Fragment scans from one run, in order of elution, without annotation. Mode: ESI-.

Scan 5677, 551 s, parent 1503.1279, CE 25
# abundant
687.547
# less abundant
688.553
# low abundance
78.958 140.606 144.858 301.957 301.964 740.514 1387.943 1471.923

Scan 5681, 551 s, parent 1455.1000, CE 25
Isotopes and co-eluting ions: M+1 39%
# abundant
687.548 688.551 689.554
# less abundant
168.043
# low abundance
78.958 227.202 255.233 256.237 690.537 691.516

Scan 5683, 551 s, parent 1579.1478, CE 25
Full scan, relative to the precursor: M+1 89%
# abundant
687.548
# low abundance
78.958 168.043 281.249 327.234 688.556 816.558

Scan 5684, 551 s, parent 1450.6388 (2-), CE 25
# abundant
687.547
# less abundant
688.551
# low abundance
168.043 747.571

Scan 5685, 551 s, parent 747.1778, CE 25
# abundant
687.548
# less abundant
168.043
# low abundance
78.958

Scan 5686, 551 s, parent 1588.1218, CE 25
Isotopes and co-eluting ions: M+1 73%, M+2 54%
# abundant
885.554
# less abundant
241.012 281.249 305.249
# low abundance
78.958 152.996 223.002 417.244 579.296 886.558

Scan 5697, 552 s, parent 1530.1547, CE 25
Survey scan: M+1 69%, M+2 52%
# abundant
687.549 688.551
# less abundant
168.043
# low abundance
78.958 85.864 86.117 99.981 112.403 178.286 216.172 255.233 342.895 360.430 407.500 409.236 860.618

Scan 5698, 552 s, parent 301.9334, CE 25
# abundant
178.845 223.161

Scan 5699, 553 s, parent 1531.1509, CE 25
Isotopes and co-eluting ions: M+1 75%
# abundant
687.549 688.553
# less abundant
78.958 168.043 301.956 689.552
# low abundance
98.344 105.106 119.465 168.927 211.473 607.840 731.479 841.130 860.618

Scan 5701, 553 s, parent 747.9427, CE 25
# abundant
687.547
# less abundant
168.043 688.551
# low abundance
78.958

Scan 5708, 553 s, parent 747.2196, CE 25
# abundant
687.548
# less abundant
168.043
# low abundance
78.958

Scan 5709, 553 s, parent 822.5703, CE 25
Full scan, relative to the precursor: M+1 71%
# abundant
327.233 329.249 762.547
# less abundant
104.096 127.064 152.996 269.250 271.229 272.232 281.249 282.254 283.242 303.234 356.286 405.245 419.262 452.316 735.498 822.558

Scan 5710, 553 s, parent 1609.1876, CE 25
# abundant
687.548
# less abundant
860.614
# low abundance
78.958 89.024 101.024 168.043 179.056 616.471 630.489

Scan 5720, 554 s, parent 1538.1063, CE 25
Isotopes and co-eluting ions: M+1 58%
# abundant
283.266 835.537
# less abundant
78.958 152.996 241.013 255.235 281.251 284.269 327.236 419.259 420.261 437.270 687.548 688.557 747.499 748.505 834.528
# low abundance
391.226 438.271 463.231 553.274 836.546

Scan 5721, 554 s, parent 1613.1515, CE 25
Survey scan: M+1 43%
# abundant
227.202 255.233 860.616 861.616
# less abundant
89.024 101.024 113.024 119.035 161.045 179.056 228.206 536.510 537.509 690.508 691.514 698.567
# low abundance
256.238 619.436 681.559 688.553 689.550 699.569

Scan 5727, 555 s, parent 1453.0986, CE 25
# abundant
687.548
# low abundance
78.958 168.043 227.202 255.234 688.554 689.554 690.509

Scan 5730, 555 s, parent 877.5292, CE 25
# abundant
281.250 282.253 327.234 328.238 817.561
# less abundant
168.042 174.956 283.244 284.248 506.328 507.330
# low abundance
146.961 224.070 229.197 230.201

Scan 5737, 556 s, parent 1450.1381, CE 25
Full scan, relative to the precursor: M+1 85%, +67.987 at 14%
# abundant
687.548
# low abundance
78.958 168.043

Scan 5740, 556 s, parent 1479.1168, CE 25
# abundant
687.548
# low abundance
78.958 168.043 227.203 281.250 716.528

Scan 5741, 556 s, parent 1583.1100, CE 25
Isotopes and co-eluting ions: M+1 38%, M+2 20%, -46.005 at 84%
# abundant
174.955 227.202 255.233 281.250 327.235 690.511 817.555
# less abundant
146.961 218.201 228.206 240.977 256.236 282.253 283.244 284.249 328.237 453.060 454.355 468.638 691.514 816.559
# low abundance
105.962

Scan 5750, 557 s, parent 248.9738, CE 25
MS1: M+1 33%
# abundant
248.974
# low abundance
112.985 171.817

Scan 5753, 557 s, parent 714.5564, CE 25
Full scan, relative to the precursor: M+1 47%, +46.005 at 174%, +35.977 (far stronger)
# abundant
714.564
# less abundant
78.958 89.024 101.024 113.024 119.035 168.043 251.202 253.218 534.490 552.499
# low abundance
143.034 146.835 169.046 179.056 255.233 278.220 279.230 280.267 296.260 301.952 337.711

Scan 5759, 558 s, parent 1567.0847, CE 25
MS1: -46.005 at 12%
# abundant
283.266 835.539
# less abundant
78.958 152.995 241.013 255.235 281.249 284.270 419.258 420.262 437.268 747.498 748.505 834.527 861.553
# low abundance
327.235 391.227 417.241 438.271 463.227 553.282 579.289

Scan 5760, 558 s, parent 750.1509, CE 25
# abundant
227.202 255.234 690.511
# low abundance
168.043 303.234 452.279 480.312

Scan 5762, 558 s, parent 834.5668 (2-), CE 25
# abundant
283.266 419.258 747.501
# less abundant
78.958 152.996 327.235 437.269 463.228
# low abundance
96.969 301.218 774.551

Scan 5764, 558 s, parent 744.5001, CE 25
# abundant
281.229 327.234 744.505
# less abundant
79.928 110.934 190.084 216.168 216.188 275.739 283.246 286.792 325.223 436.288 493.671

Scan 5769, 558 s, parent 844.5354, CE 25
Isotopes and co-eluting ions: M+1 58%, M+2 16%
# abundant
112.985

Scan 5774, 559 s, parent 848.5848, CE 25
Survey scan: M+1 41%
# abundant
283.265 327.235 788.562
# less abundant
78.958 152.996 241.013 419.258 478.333 747.500
# low abundance
229.196

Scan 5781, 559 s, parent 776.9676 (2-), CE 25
# abundant
253.218 716.527
# less abundant
227.202 254.222 255.234 281.250 717.530
# low abundance
168.043 256.237 282.253 480.312

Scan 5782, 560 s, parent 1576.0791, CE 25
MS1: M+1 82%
# abundant
112.985
# low abundance
154.290 170.115 224.124 243.219 253.219 255.234 716.530

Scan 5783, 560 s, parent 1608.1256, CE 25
# abundant
253.218 281.250 327.235 716.530 816.555
# less abundant
89.256 90.010 91.628 94.181 152.274 177.589 255.233 283.246 304.957

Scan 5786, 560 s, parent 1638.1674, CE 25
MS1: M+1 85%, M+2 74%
# abundant
174.956
# less abundant
146.961 253.217 716.528 860.614
# low abundance
88.731 92.854 94.630 99.411 101.023 103.252 142.434 199.819 794.089 1166.495

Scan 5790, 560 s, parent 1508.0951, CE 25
# abundant
253.218 716.527
# less abundant
227.202 255.234 281.250
# low abundance
480.312 776.549

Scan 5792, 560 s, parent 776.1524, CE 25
# abundant
253.218
# less abundant
227.202 255.234 281.250 716.527
# low abundance
168.043 480.311

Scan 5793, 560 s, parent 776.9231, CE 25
# abundant
253.218
# less abundant
227.202 255.234 281.250 716.526 717.530
# low abundance
168.043 254.222 256.238 480.312

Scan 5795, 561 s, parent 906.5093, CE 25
# abundant
174.956
# less abundant
89.024 101.023 113.024 119.035 146.961 161.046 179.056 698.558 860.615
# low abundance
87.910 99.122 143.035 536.500 680.550

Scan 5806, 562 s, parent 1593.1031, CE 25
# abundant
861.553
# less abundant
241.013 281.250
# low abundance
78.958 152.996 223.003 417.244 579.297 862.553

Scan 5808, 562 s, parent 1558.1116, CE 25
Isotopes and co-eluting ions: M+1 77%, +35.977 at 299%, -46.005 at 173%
# abundant
253.218 255.234 303.234 716.525 766.543
# less abundant
281.250 480.316
# low abundance
110.961 112.307 114.069 227.201 259.519 1075.723

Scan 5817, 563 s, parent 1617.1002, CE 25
# abundant
885.553
# less abundant
241.012 283.265 303.234
# low abundance
78.958 152.995 223.001 419.258 581.311 886.552

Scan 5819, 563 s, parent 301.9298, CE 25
# abundant
116.906 129.860 168.296

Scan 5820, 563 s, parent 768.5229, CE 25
# abundant
255.234 303.234 304.237
# less abundant
253.218 256.237 257.241 281.250 305.241 716.533
# low abundance
168.044 254.222 259.245

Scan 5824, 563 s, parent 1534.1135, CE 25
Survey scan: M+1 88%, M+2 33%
# abundant
253.218
# less abundant
255.234 281.249 716.527 742.542

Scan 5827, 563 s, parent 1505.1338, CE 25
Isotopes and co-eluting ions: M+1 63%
# abundant
713.563
# low abundance
78.958 102.531 110.788 124.195 168.044 170.114 189.424 218.269 253.218 301.949 394.113 419.506 425.526 687.544 710.565 716.524 1047.262

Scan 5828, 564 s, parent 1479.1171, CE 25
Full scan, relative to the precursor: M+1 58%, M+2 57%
# abundant
687.547
# low abundance
78.958 97.916 98.102 168.043 209.060 253.217 587.663 688.550 716.526 1404.741

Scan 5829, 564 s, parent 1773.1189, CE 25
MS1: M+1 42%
# abundant
885.553 886.558
# less abundant
241.013 283.265 303.233 419.257 581.310
# low abundance
78.958 80.153 88.732 113.307 149.775 152.995 247.483 304.239 582.310 587.426 851.054

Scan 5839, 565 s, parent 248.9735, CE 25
# abundant
248.974
# low abundance
134.109 152.107 157.185

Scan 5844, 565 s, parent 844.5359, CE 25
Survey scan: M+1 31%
# abundant
112.985

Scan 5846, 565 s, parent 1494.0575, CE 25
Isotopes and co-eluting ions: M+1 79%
# abundant
255.234 327.234 762.511
# less abundant
283.244 452.280
# low abundance
78.958 140.011 196.038 229.197 674.486

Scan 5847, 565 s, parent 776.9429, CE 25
# abundant
253.218
# less abundant
254.221 255.234 716.527 717.530
# low abundance
227.203 256.237 281.249 480.313

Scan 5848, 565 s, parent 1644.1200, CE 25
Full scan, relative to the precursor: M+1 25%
# abundant
885.552 886.557
# less abundant
78.958 152.996 241.012 283.265 303.234 419.260 581.313 861.557 862.560 911.574 912.579
# low abundance
99.474 223.002 281.250 284.268 297.040 304.237 420.262 582.313 599.315

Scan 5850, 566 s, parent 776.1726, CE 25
# abundant
253.218
# less abundant
255.234 716.527
# low abundance
227.202 281.249 480.312

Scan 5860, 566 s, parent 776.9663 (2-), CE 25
# abundant
253.218 716.527
# less abundant
254.222 255.234 717.530
# low abundance
256.238 281.250 480.312

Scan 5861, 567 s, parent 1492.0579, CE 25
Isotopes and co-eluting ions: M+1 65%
# abundant
255.234 391.227 673.484 760.520
# less abundant
78.958 152.995 281.250 283.265 301.906 409.238 417.240
# low abundance
233.010 423.206 600.326 673.365 709.453

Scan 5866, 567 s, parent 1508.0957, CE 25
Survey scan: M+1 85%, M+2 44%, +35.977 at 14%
# abundant
253.218 716.527
# less abundant
255.234
# low abundance
227.202 281.251 480.312 776.549

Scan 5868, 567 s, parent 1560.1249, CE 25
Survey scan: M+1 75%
# abundant
253.218 281.250 742.543
# low abundance
168.043 254.221 255.234 303.234 304.237 478.296 506.327 716.527 717.528 743.539 766.539 767.544 802.563

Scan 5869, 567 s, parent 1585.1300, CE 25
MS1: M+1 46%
# abundant
253.218 255.234 281.249 303.234
# less abundant
254.222 256.238 282.254 304.238 329.250 716.521 717.535 742.542 743.547 766.543 767.548 792.556 793.557
# low abundance
168.043 259.245 281.282 330.253 480.312

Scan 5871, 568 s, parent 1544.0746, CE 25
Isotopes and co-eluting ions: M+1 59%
# abundant
255.233 327.234 762.511
# less abundant
281.250 283.244 452.280
# low abundance
78.958 125.153 152.995 229.196 351.832

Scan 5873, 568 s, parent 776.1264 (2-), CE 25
# abundant
253.218 716.527
# less abundant
255.234
# low abundance
281.251 480.313

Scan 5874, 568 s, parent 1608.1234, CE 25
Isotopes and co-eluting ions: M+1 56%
# abundant
303.234 766.541
# less abundant
255.234 1447.203
# low abundance
149.329 281.248 330.996 480.313 793.087 811.279

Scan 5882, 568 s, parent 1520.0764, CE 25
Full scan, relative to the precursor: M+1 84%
# abundant
255.234 327.234 762.511
# less abundant
281.250 283.243 452.280 788.528
# low abundance
78.958 140.011 152.996 196.039 229.196 256.237 391.227 673.485 674.488 761.525 763.506

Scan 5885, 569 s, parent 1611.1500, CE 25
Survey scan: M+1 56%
# abundant
253.218 281.249 329.250 742.543 792.557 793.561
# less abundant
254.222 255.234 256.237 282.253 303.234 304.237 330.253 743.545
# low abundance
79.052 120.467 168.043 301.902 358.586 506.324 874.445 1053.367

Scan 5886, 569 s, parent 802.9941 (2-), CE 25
# abundant
253.218 281.250 742.543
# less abundant
254.222 282.253 743.546
# low abundance
168.043 478.295 506.329

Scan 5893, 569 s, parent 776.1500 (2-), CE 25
# abundant
253.218 716.527
# less abundant
255.234
# low abundance
281.249 480.309

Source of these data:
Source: Homo sapiens
MS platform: ABI Sciex 6600 TripleTOF
Strain: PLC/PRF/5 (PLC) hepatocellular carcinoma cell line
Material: Cultured cells
Genotype: wild type
Sample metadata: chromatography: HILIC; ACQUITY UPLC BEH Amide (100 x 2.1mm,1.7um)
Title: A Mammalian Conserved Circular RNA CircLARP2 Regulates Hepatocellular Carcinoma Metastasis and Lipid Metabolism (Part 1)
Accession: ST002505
